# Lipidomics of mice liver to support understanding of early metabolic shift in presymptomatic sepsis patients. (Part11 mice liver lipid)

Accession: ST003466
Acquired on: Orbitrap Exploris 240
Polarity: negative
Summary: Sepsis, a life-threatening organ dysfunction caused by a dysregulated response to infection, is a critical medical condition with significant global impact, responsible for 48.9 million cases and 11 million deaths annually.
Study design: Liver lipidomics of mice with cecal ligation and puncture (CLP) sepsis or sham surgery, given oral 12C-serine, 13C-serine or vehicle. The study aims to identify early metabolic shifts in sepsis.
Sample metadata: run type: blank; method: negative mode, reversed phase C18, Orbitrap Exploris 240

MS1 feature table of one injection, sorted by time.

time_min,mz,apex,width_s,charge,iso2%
1.35,702.745,2.9e4,7,-,-
1.36,211.949,5.8e4,47,-,-
1.36,718.779,3.4e4,55,-,-
1.36,294.954,2.9e4,9,-,-
1.37,836.717,3.5e4,22,-,-
1.38,212.911,5.5e4,45,-,-
1.38,684.827,3.8e4,45,-,-
1.38,326.755,3.3e4,50,-,-
1.38,392.870,2.5e4,43,-,-
1.39,563.033,4.3e4,7,3,-
1.39,450.846,3.3e4,9,-,-
1.39,227.494,2.7e4,25,-,-
1.39,520.791,2.7e4,5,-,-
1.39,222.856,2.6e4,35,-,-
1.40,324.882,4.6e4,11,-,-
1.40,716.778,4.2e4,35,-,-
1.40,771.334,3.6e4,3,-,-
1.40,436.817,2.9e4,24,-,-
1.41,203.978,4.7e4,96,-,-
1.41,836.778,3.4e4,11,-,-
1.42,562.815,3.2e4,10,-,-
1.42,220.986,2.7e4,19,-,-
1.42,546.837,2.7e4,11,-,-
1.46,272.959,2.5e4,36,-,-
1.47,216.781,3.7e4,43,-,-
1.47,302.899,2.5e4,11,-,-
1.48,330.877,4.0e4,10,-,-
1.49,212.946,5.2e4,81,-,-
1.49,842.733,3.1e4,3,-,-
1.50,630.804,2.4e4,7,-,-
1.51,203.868,2.5e4,29,-,-
1.52,780.759,2.9e4,13,-,-
1.52,660.764,2.8e4,21,-,-
1.53,253.960,3.9e4,49,-,-
1.53,593.122,3.8e4,19,-,-
1.53,225.002,3.3e4,24,-,-
1.53,258.959,3.0e4,39,-,-
1.53,774.808,2.7e4,32,-,-
1.54,606.810,2.7e4,32,-,-
1.55,698.286,4.3e4,3,-,-
1.55,671.267,3.6e4,3,-,-
1.55,246.852,2.9e4,31,-,-
1.57,435.875,3.1e4,21,-,-
1.57,565.281,2.8e4,10,-,-
1.57,294.954,2.5e4,18,-,-
1.58,836.778,2.9e4,18,-,-
1.58,578.792,2.6e4,12,-,-
1.58,607.328,2.4e4,33,-,-
1.59,494.828,3.0e4,7,-,-
1.60,306.909,2.9e4,17,-,-
1.60,624.789,2.4e4,6,-,-
1.63,681.096,3.4e4,6,-,-
1.63,436.877,2.7e4,37,-,-
1.63,910.718,2.5e4,5,-,-
1.64,220.179,4.3e4,3,-,-
1.64,341.913,2.9e4,58,-,-
1.67,836.716,3.1e4,9,-,-
1.68,634.762,2.5e4,9,-,-
1.69,457.879,3.4e4,13,-,-
1.69,438.864,2.7e4,22,-,-
1.70,246.852,2.8e4,11,-,-
1.70,451.862,2.5e4,6,-,-
1.72,582.803,3.0e4,8,-,-
1.72,271.921,2.6e4,12,-,-
1.73,217.850,2.7e4,21,-,-
1.78,252.927,5.6e4,4,-,-
1.78,200.859,4.2e4,3,-,-
1.78,352.855,3.9e4,8,-,-
1.78,239.903,3.9e4,8,-,-
1.78,250.980,3.3e4,22,-,-
1.78,219.862,3.0e4,12,-,-
1.78,347.020,2.6e4,21,-,-
1.78,694.787,2.6e4,10,-,-
1.78,656.807,2.6e4,25,-,-
1.78,314.854,2.4e4,12,-,-
1.79,504.861,2.7e4,12,-,-
1.80,526.848,2.8e4,13,-,-
1.80,373.904,2.5e4,20,-,-
1.81,436.817,2.8e4,25,-,-
1.81,328.753,2.5e4,18,-,-
1.82,222.028,3.1e4,45,-,-
1.82,512.166,2.9e4,35,-,-
1.84,780.759,2.9e4,10,-,-
1.84,206.855,2.6e4,30,-,-
1.84,297.003,2.6e4,25,-,-
1.85,227.894,5.7e4,8,-,-
1.87,312.857,3.6e4,27,-,-
1.89,222.842,2.5e4,35,-,-
1.92,311.875,2.6e4,35,-,-
1.96,200.859,3.6e4,6,-,-
1.97,388.874,3.8e4,37,-,-
1.97,658.822,2.8e4,43,-,-
1.98,220.845,3.7e4,30,-,-
1.98,535.289,2.5e4,9,-,-
1.98,227.494,2.5e4,33,-,-
1.99,663.995,4.8e4,3,-,-
1.99,339.916,3.3e4,5,-,-
1.99,842.732,3.1e4,17,-,-
1.99,429.877,2.9e4,14,-,-
1.99,271.921,2.6e4,5,-,-
2.02,306.909,2.8e4,32,-,-
2.03,396.909,2.8e4,19,-,-
2.04,432.857,2.7e4,71,-,-
2.04,607.328,2.6e4,15,-,-
2.05,324.757,2.6e4,9,-,-
2.05,396.867,2.5e4,8,-,-
2.06,212.953,2.8e4,36,-,-
2.08,309.860,2.5e4,5,-,-
2.10,300.841,2.6e4,9,-,-
2.13,587.836,2.9e4,15,-,-
2.13,433.871,2.5e4,47,-,-
2.14,658.821,3.4e4,14,-,-
2.15,490.111,4.9e4,3,-,-
2.15,454.134,4.0e4,4,-,-
2.15,456.132,3.9e4,4,-,-
2.15,258.959,3.1e4,64,-,-
2.15,515.115,2.6e4,13,-,-
2.16,269.933,3.9e4,19,-,-
2.16,619.787,2.9e4,65,-,-
2.16,510.803,2.8e4,5,-,-
2.17,373.905,3.0e4,10,-,-
2.19,212.786,3.0e4,65,-,-
2.19,246.852,2.9e4,21,-,-
2.19,326.904,2.6e4,14,-,-
2.21,244.849,2.6e4,52,-,-
2.23,324.942,3.9e4,66,-,-
2.24,593.122,2.8e4,48,-,-
2.25,784.766,3.0e4,38,-,-
2.26,225.798,3.5e4,10,-,-
2.26,222.811,2.9e4,22,-,-
2.26,271.921,2.7e4,20,-,-
2.27,257.957,3.2e4,5,-,-
2.27,440.909,3.1e4,19,-,-
2.27,557.816,2.6e4,44,-,-
2.27,774.808,2.5e4,30,-,-
2.27,458.839,2.5e4,52,-,-
2.28,352.855,5.7e4,3,-,-
2.30,786.768,2.8e4,5,-,-
2.30,645.795,2.7e4,7,-,-
2.30,291.200,2.6e4,31,-,-
2.31,253.773,3.5e4,112,-,-
2.31,273.827,2.8e4,20,-,-
2.32,220.986,3.0e4,16,-,-
2.37,233.155,2.5e4,10,-,-
2.38,607.059,3.3e4,5,-,-
2.38,582.805,3.0e4,6,-,-
2.40,650.792,3.2e4,21,-,-
2.41,656.807,2.6e4,17,-,-
2.41,451.862,2.5e4,7,-,-
2.42,571.851,3.1e4,32,-,-
2.44,830.763,2.5e4,15,-,-
2.46,519.850,3.5e4,5,-,-
2.46,544.839,2.8e4,30,-,-
2.47,503.862,2.7e4,18,-,-
2.49,342.051,4.9e4,28,-,-
2.49,272.959,2.9e4,68,-,-
2.50,401.882,2.6e4,10,-,-
2.51,784.766,3.1e4,43,-,-
2.52,205.988,3.8e4,7,-,-
2.52,550.796,3.0e4,8,-,-
2.52,227.796,2.9e4,5,-,-
2.52,421.841,2.8e4,19,-,-
2.52,339.916,2.8e4,26,-,-
2.52,435.875,2.6e4,7,-,-
2.53,220.845,4.3e4,7,-,-
2.53,231.871,3.7e4,30,-,-
2.54,201.802,3.1e4,31,-,-
2.54,526.849,2.6e4,32,-,-
2.56,696.794,3.6e4,55,-,-
2.56,438.864,2.7e4,28,-,-
2.56,639.836,2.6e4,5,-,-
2.58,306.909,3.0e4,23,-,-
2.61,306.859,2.5e4,9,-,-
2.62,566.774,2.7e4,6,-,-
2.63,217.850,3.1e4,10,-,-
2.63,790.782,3.1e4,27,-,-
2.64,225.799,5.3e4,11,-,-
2.64,319.889,4.9e4,77,-,-
2.64,619.787,3.7e4,51,-,-
2.64,313.968,3.7e4,21,-,-
2.64,271.921,3.3e4,8,-,-
2.64,349.944,3.3e4,26,-,-
2.64,273.827,3.1e4,5,-,-
2.64,341.913,2.8e4,35,-,-
2.65,438.893,3.5e4,22,-,-
2.66,333.895,3.3e4,11,-,-
2.68,257.955,4.8e4,39,-,-
2.68,684.826,3.1e4,36,-,-
2.68,339.916,2.7e4,14,-,-
2.69,836.778,2.7e4,16,-,-
2.70,314.854,2.5e4,5,-,-
2.73,830.763,2.8e4,7,-,-
2.74,309.174,2.4e4,10,-,-
2.78,774.746,3.2e4,6,-,-
2.78,762.774,3.0e4,11,-,-
2.78,433.871,2.7e4,23,-,-
2.81,607.328,3.3e4,7,-,-
2.82,571.850,2.6e4,8,-,-
2.83,650.793,2.9e4,23,-,-
2.83,436.816,2.8e4,42,-,-
2.85,656.807,3.2e4,39,-,-
2.85,243.947,2.7e4,47,-,-
2.86,441.892,2.6e4,44,-,-
2.88,336.931,3.2e4,51,-,-
2.89,266.952,3.0e4,11,-,-
2.90,274.960,3.7e4,31,-,-
2.90,347.020,2.8e4,9,-,-
2.90,210.884,2.8e4,54,-,-
2.91,744.047,5.6e4,5,1,65
2.91,310.858,3.2e4,14,-,-
2.91,217.850,2.8e4,121,-,-
2.92,424.843,3.8e4,7,-,-
2.92,263.852,3.7e4,87,-,-
2.92,842.733,2.8e4,7,-,-
2.92,758.765,2.7e4,27,-,-
2.92,551.799,2.5e4,7,-,-
2.92,447.849,2.4e4,8,-,-
2.94,220.986,2.5e4,20,-,-
2.94,293.179,2.5e4,11,-,-
2.94,500.845,2.4e4,18,-,-
2.96,278.777,2.8e4,12,-,-
2.99,305.216,2.6e4,29,-,-
3.01,384.161,5.5e4,4,-,-
3.01,309.860,3.5e4,15,-,-
3.02,544.839,2.9e4,21,-,-
3.02,397.138,2.8e4,5,-,-
3.02,525.867,2.5e4,10,-,-
3.04,467.190,4.2e4,11,-,-
3.04,320.875,2.5e4,13,-,-
3.05,201.822,3.6e4,11,-,-
3.06,648.791,3.0e4,7,-,-
3.08,200.859,5.2e4,5,-,-
3.08,352.855,2.7e4,9,-,-
3.08,608.811,2.6e4,8,-,-
3.10,300.003,2.5e4,49,-,-
3.11,306.909,3.1e4,81,-,-
3.12,473.270,3.9e4,3,-,-
3.12,342.887,2.5e4,10,-,-
3.13,291.200,3.8e4,28,-,-
3.13,427.858,2.7e4,16,-,-
3.14,465.247,5.1e4,57,-,-
3.14,515.115,3.8e4,21,-,-
3.14,391.031,2.8e4,27,-,-
3.14,298.156,2.6e4,9,-,-
3.15,436.817,3.1e4,18,-,-
3.15,385.878,2.6e4,6,-,-
3.23,432.857,3.8e4,3,-,-
3.23,506.219,2.5e4,13,-,-
3.23,702.808,2.5e4,20,-,-
3.26,352.854,5.3e4,3,-,-
3.26,361.889,4.9e4,5,-,-
3.26,225.798,3.5e4,27,-,-
3.26,429.877,3.2e4,8,-,-
3.26,273.827,3.0e4,9,-,-
3.26,241.946,3.0e4,4,-,-
3.26,283.856,2.7e4,3,-,-
3.29,271.921,2.7e4,13,-,-
3.29,712.839,2.6e4,18,-,-
3.29,495.108,2.4e4,9,-,-
3.30,836.778,2.8e4,35,-,-
3.30,299.919,2.7e4,51,-,-
3.30,543.224,2.7e4,25,-,-
3.32,561.229,2.9e4,31,-,-
3.32,311.875,2.6e4,27,-,-
3.33,339.916,2.8e4,5,-,-
3.36,441.892,3.1e4,30,-,-
3.36,517.112,2.6e4,47,-,-
3.36,507.294,2.6e4,29,-,-
3.38,246.965,3.2e4,28,-,-
3.38,284.950,2.8e4,21,-,-
3.38,706.759,2.7e4,16,-,-
3.40,493.111,2.6e4,62,-,-
3.40,391.031,2.4e4,19,-,-
3.41,500.845,3.8e4,4,-,-
3.41,544.840,2.8e4,25,-,-
3.41,842.732,2.6e4,6,-,-
3.41,317.892,2.5e4,32,-,-
3.41,780.760,2.5e4,10,-,-
3.42,503.140,3.1e4,19,-,-
3.42,716.776,2.8e4,7,-,-
3.44,348.984,2.5e4,19,-,-
3.45,582.819,2.9e4,31,-,-
3.45,774.746,2.6e4,6,-,-
3.45,743.139,2.5e4,7,-,-
3.47,598.794,2.9e4,11,-,-
3.47,232.922,2.5e4,97,-,-
3.50,718.781,2.9e4,70,-,-
3.50,460.104,2.6e4,20,-,-
3.50,495.844,2.5e4,7,-,-
3.50,352.855,2.5e4,5,-,-
3.51,496.103,3.1e4,76,-,-
3.53,391.888,2.8e4,23,-,-
3.53,340.203,2.4e4,6,-,-
3.53,598.854,2.4e4,8,-,-
3.55,565.281,4.7e4,52,-,-
3.56,535.289,4.0e4,38,-,-
3.56,384.935,2.5e4,8,-,-
3.58,200.859,4.4e4,2,-,-
3.58,352.855,2.9e4,7,-,-
3.58,608.331,2.5e4,5,-,-
3.60,684.827,2.6e4,3,-,-
3.61,690.843,2.6e4,25,-,-
3.61,452.863,2.4e4,19,-,-
3.62,836.779,2.7e4,12,-,-
3.64,590.834,3.5e4,29,-,-
3.64,650.803,3.0e4,7,-,-
3.65,702.809,2.7e4,44,-,-
3.65,271.921,2.5e4,15,-,-
3.66,218.844,2.7e4,30,-,-
3.67,348.984,2.5e4,24,-,-
3.68,764.781,3.0e4,66,-,-
3.68,583.824,2.7e4,5,-,-
3.72,504.804,3.3e4,9,-,-
3.72,318.852,2.5e4,25,-,-
3.73,730.178,5.1e4,3,-,-
3.73,818.067,5.1e4,3,-,-
3.73,731.176,4.1e4,3,-,-
3.73,820.063,3.8e4,3,-,-
3.73,311.875,2.8e4,10,-,-
3.73,495.220,2.5e4,17,-,-
3.74,427.858,2.8e4,8,-,-
3.75,391.887,2.6e4,15,-,-
3.76,476.852,2.8e4,17,-,-
3.77,208.936,2.5e4,36,-,-
3.78,326.904,2.9e4,36,-,-
3.79,371.901,2.7e4,6,-,-
3.80,373.904,2.5e4,4,-,-
3.82,503.140,2.5e4,23,-,-
3.83,525.866,2.8e4,19,-,-
3.83,339.916,2.4e4,10,-,-
3.85,328.904,2.5e4,9,-,-
3.86,650.797,3.3e4,16,-,-
3.86,302.899,2.7e4,55,-,-
3.87,424.843,2.6e4,44,-,-
3.87,227.495,2.5e4,6,-,-
3.88,452.863,3.0e4,19,-,-
3.88,593.122,2.8e4,67,-,-
3.89,330.877,2.5e4,10,-,-
3.89,526.849,2.4e4,55,-,-
3.93,582.818,3.3e4,9,-,-
3.93,260.983,2.7e4,37,-,-
3.93,391.031,2.7e4,35,-,-
3.94,557.816,2.9e4,6,-,-
3.94,507.294,2.8e4,33,-,-
3.95,355.158,2.6e4,23,-,-
3.95,836.779,2.5e4,28,-,-
3.96,227.492,2.6e4,32,-,-
3.97,313.968,2.6e4,24,-,-
3.98,572.850,3.1e4,23,-,-
3.98,374.846,2.9e4,8,-,-
3.98,541.017,2.5e4,12,-,-
3.99,495.221,4.8e4,7,-,-
3.99,412.192,3.2e4,6,-,-
4.00,402.163,3.1e4,4,-,-
4.00,383.190,2.8e4,7,-,-
4.02,842.732,2.4e4,6,-,-
4.03,622.789,2.8e4,8,-,-
4.08,284.950,2.7e4,48,-,-
4.09,218.844,3.4e4,23,-,-
4.09,260.932,2.7e4,14,-,-
4.09,206.855,2.5e4,19,-,-
4.10,362.935,3.6e4,12,-,-
4.12,253.960,2.5e4,22,-,-
4.14,324.882,2.9e4,33,-,-
4.15,436.816,2.9e4,20,-,-
4.16,427.858,2.6e4,3,-,-
4.19,222.811,4.2e4,25,-,-
4.19,225.799,4.2e4,5,-,-
4.19,219.862,3.4e4,4,-,-
4.19,227.894,3.3e4,10,-,-
4.19,619.786,3.3e4,16,-,-
4.19,231.871,3.0e4,4,-,-
4.19,208.937,2.6e4,3,-,-
4.21,503.140,3.9e4,8,-,-
4.21,650.800,3.2e4,11,-,-
4.21,351.942,3.0e4,3,-,-
4.21,504.804,2.7e4,15,-,-
4.21,273.827,2.5e4,6,-,-
4.21,227.796,2.5e4,5,-,-
4.22,371.901,2.9e4,12,-,-
4.22,243.947,2.8e4,63,-,-
4.23,441.892,3.3e4,17,-,-
4.24,630.805,2.7e4,17,-,-
4.25,362.940,3.1e4,9,-,-
4.26,306.859,2.7e4,19,-,-
4.27,790.782,3.0e4,37,-,-
4.27,764.780,2.7e4,9,-,-
4.27,780.762,2.5e4,15,-,-
4.30,339.916,4.4e4,12,-,-
4.30,200.859,3.7e4,3,-,-
4.30,241.946,3.1e4,7,-,-
4.30,310.859,2.8e4,50,-,-
4.31,718.784,3.5e4,19,-,-
4.31,910.718,3.0e4,6,-,-
4.31,544.839,2.9e4,30,-,-
4.31,593.122,2.9e4,19,-,-
4.31,634.762,2.7e4,5,-,-
4.32,512.166,5.3e4,4,-,-
4.32,283.856,3.7e4,8,-,-
4.32,618.783,3.1e4,5,-,-
